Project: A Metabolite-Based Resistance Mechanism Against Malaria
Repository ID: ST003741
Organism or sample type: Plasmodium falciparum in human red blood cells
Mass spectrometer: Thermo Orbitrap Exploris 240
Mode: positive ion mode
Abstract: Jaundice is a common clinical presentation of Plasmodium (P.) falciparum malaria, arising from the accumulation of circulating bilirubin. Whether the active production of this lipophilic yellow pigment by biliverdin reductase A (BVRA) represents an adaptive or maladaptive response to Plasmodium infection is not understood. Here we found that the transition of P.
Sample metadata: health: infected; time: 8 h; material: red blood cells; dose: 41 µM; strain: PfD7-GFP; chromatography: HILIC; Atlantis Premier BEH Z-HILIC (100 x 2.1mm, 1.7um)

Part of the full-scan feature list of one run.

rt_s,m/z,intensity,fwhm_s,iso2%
713,482.0909,2.7e5,7,-
713,719.0819,1.6e5,13,-
713,232.9613,8.2e4,9,-
714,194.1171,3.8e5,16,-
714,138.0579,1.5e5,7,-
714,273.9878,1.2e5,9,-
714,350.0508,1.0e5,17,-
715,619.0179,2.3e5,39,-
715,100.1118,1.9e5,321,-
715,256.1750,1.3e5,357,-
716,619.6866,1.5e5,30,-
716,205.0815,1.2e5,7,-
716,757.1495,7.4e4,6,-
718,336.1395,2.0e5,7,-
719,249.1077,4.6e5,7,-
720,799.3691,6.7e4,9,-
722,619.3523,2.3e5,38,-
724,526.1048,6.9e4,8,-
725,190.1627,3.0e5,5,-
725,504.1229,2.2e5,8,-
725,156.0723,9.8e4,7,-
725,200.0403,6.7e4,10,-
726,175.1437,3.8e5,6,-
726,254.9932,3.2e5,10,-
726,890.5869,2.0e5,4,-
726,110.0710,4.2e5,9,-
726,115.0878,2.8e5,8,-
726,178.0583,2.7e5,9,-
726,258.0014,2.2e5,9,-
726,274.1029,1.5e5,7,-
726,161.0932,1.3e5,8,-
726,797.4218,8.1e4,12,-
726,797.4744,7.0e4,6,-
727,157.0735,1.5e5,8,-
727,259.9969,6.9e4,12,-
727,261.0133,6.8e4,8,-
728,490.2498,2.4e5,7,-
728,83.0601,1.9e5,385,-
728,306.1290,1.1e5,6,-
728,184.0785,6.9e4,8,-
729,111.0550,1.1e5,16,-
730,189.1625,3.5e5,5,-
730,189.1536,1.3e5,10,-
730,189.1662,1.3e5,6,-
730,799.3165,7.0e4,5,-
731,757.3010,1.3e5,5,-
731,73.7909,1.1e5,8,-
731,721.1910,8.1e4,11,-
732,130.0860,2.5e5,9,-
733,194.1171,3.7e5,49,-
733,891.1167,7.5e4,14,-
734,891.1760,7.2e4,6,-
734,843.8891,7.2e4,6,-
735,73.7909,3.9e5,4,-
735,841.0538,1.8e5,9,-
736,664.1446,1.4e5,4,-
737,687.1000,1.8e5,12,-
737,796.7895,1.2e5,11,-
737,757.1490,1.0e5,5,-
737,251.1849,8.6e4,196,-
738,797.1581,1.9e5,14,-
738,764.0393,1.7e5,12,-
738,763.0315,1.4e5,9,-
738,375.1978,1.3e5,7,-
738,383.1489,1.3e5,7,-
738,702.0716,1.2e5,11,-
738,757.5010,1.2e5,6,-
738,172.0713,9.1e4,6,-
738,287.0802,8.6e4,195,-
738,683.5894,7.6e4,7,-
738,168.0685,7.1e4,10,-
738,332.5611,4.6e5,5,-
738,335.0632,2.7e5,6,-
738,890.5285,1.7e5,8,-
738,757.1997,1.1e5,13,-
738,838.9410,1.1e5,4,-
738,188.1277,1.0e5,8,-
738,692.0746,7.2e4,6,-
738,799.2628,7.1e4,13,-
738,841.9414,6.8e4,7,-
738,425.1957,6.8e4,8,-
739,239.1055,4.3e5,6,-
739,184.0729,2.9e5,7,-
739,657.3723,2.1e5,15,-
739,170.1172,1.6e5,7,-
739,292.0575,1.5e5,6,-
739,796.8415,1.2e5,7,-
739,690.5702,1.1e5,6,-
739,656.8815,9.9e4,8,-
739,843.7205,9.7e4,9,-
739,542.0670,7.8e4,6,-
740,306.1289,3.2e5,6,-
740,890.7641,2.9e5,9,-
740,683.0881,1.6e5,7,-
740,136.0614,1.5e5,215,-
740,720.0348,9.6e4,11,40
740,247.0933,7.5e4,7,-
740,147.0761,6.8e4,8,-
741,890.9991,2.2e5,10,-
741,797.3162,1.3e5,18,-
741,841.7232,9.2e4,7,-
742,841.5565,2.8e5,4,-
742,587.3393,1.6e5,15,-
742,253.0814,1.1e5,8,-
743,797.2637,2.0e5,18,-
743,522.2019,1.4e5,7,-
743,205.1542,1.1e5,13,-
743,234.0869,9.0e4,11,-
743,708.0789,7.1e4,16,-
744,263.0522,1.1e5,17,-
746,799.3157,7.5e4,8,-
747,278.0799,3.7e5,7,-
747,621.8546,1.2e5,17,-
749,371.0356,7.9e4,23,-
754,74.0971,2.9e5,4,-
755,274.1029,1.2e5,7,-
756,191.0658,8.3e4,14,-
760,74.0975,1.4e5,20,-
760,190.9790,6.9e4,35,-
761,276.1185,2.2e5,7,-
763,796.8416,9.0e4,12,-
763,725.9016,7.1e4,25,-
766,223.6336,6.8e4,7,-
767,213.0899,1.1e5,8,-
767,725.4001,8.3e4,27,-
768,243.1573,1.1e5,10,-
769,838.1073,7.2e4,7,-
770,757.3009,9.5e4,9,-
772,841.6673,1.2e5,13,-
774,244.1651,2.4e5,7,-
774,841.1104,2.4e5,8,-
774,219.1335,8.6e4,7,-
775,614.6803,1.7e5,25,-
777,796.7878,8.4e4,6,-
777,840.4985,6.8e4,26,-
777,114.0547,1.3e5,91,-
777,757.1504,1.2e5,4,-
778,298.0962,1.8e5,7,-
778,896.5853,9.6e4,6,-
779,614.3459,1.8e5,26,-
779,757.2006,1.5e5,12,-
780,495.1006,2.1e5,7,-
780,344.0651,9.9e4,7,-
780,260.0525,8.7e4,7,-
781,70.0649,3.1e5,6,-
781,142.0261,3.0e5,35,-
781,799.2634,8.7e4,14,-
782,194.1171,4.0e5,9,-
782,797.3161,1.9e5,14,-
782,796.2626,9.8e4,16,-
783,841.6666,1.5e5,6,-
783,797.4222,1.3e5,7,-
783,846.8871,1.3e5,10,-
783,647.2298,1.1e5,6,-
783,615.0147,9.8e4,28,-
783,721.0971,9.4e4,11,-
783,757.5511,9.1e4,10,-
783,852.6401,7.2e4,14,-
784,840.4411,1.8e5,6,-
784,757.5008,1.7e5,6,-
784,891.1771,1.4e5,9,-
784,721.1425,1.3e5,9,-
784,896.7035,1.3e5,20,-
784,802.2067,1.1e5,9,-
784,246.1808,7.6e4,6,-
784,523.1649,7.1e4,9,-
785,158.0921,5.5e5,6,-
785,70.0650,5.1e5,8,-
785,180.1353,4.8e5,6,-
785,197.1005,4.5e5,8,-
785,841.5559,3.6e5,6,-
785,157.1081,2.6e5,6,-
785,721.2864,1.4e5,7,-
785,759.2999,1.3e5,8,-
785,891.9967,1.3e5,7,-
785,182.1358,1.3e5,6,-
785,887.4653,1.3e5,4,-
785,857.6686,1.3e5,7,-
785,843.4991,1.2e5,6,-
785,896.3481,1.2e5,8,-
785,889.9392,1.1e5,6,-
785,857.8703,1.0e5,7,-
785,621.3173,9.5e4,4,-
785,891.6445,9.1e4,7,-
785,852.1381,8.5e4,16,-
785,798.2617,8.3e4,10,-
785,371.2116,7.7e4,5,-
785,292.1973,7.4e4,6,-
785,759.4519,7.0e4,9,-
786,116.0703,5.3e5,8,-
786,890.9407,3.2e5,7,-
786,447.2065,2.7e5,6,-
786,112.0867,2.1e5,9,-
786,567.1653,1.6e5,6,-
786,721.3346,1.5e5,7,-
786,355.2501,1.3e5,6,-
786,213.0744,1.3e5,8,-
786,799.4740,1.2e5,12,-
786,846.6648,1.2e5,7,-
786,779.6993,1.2e5,4,-
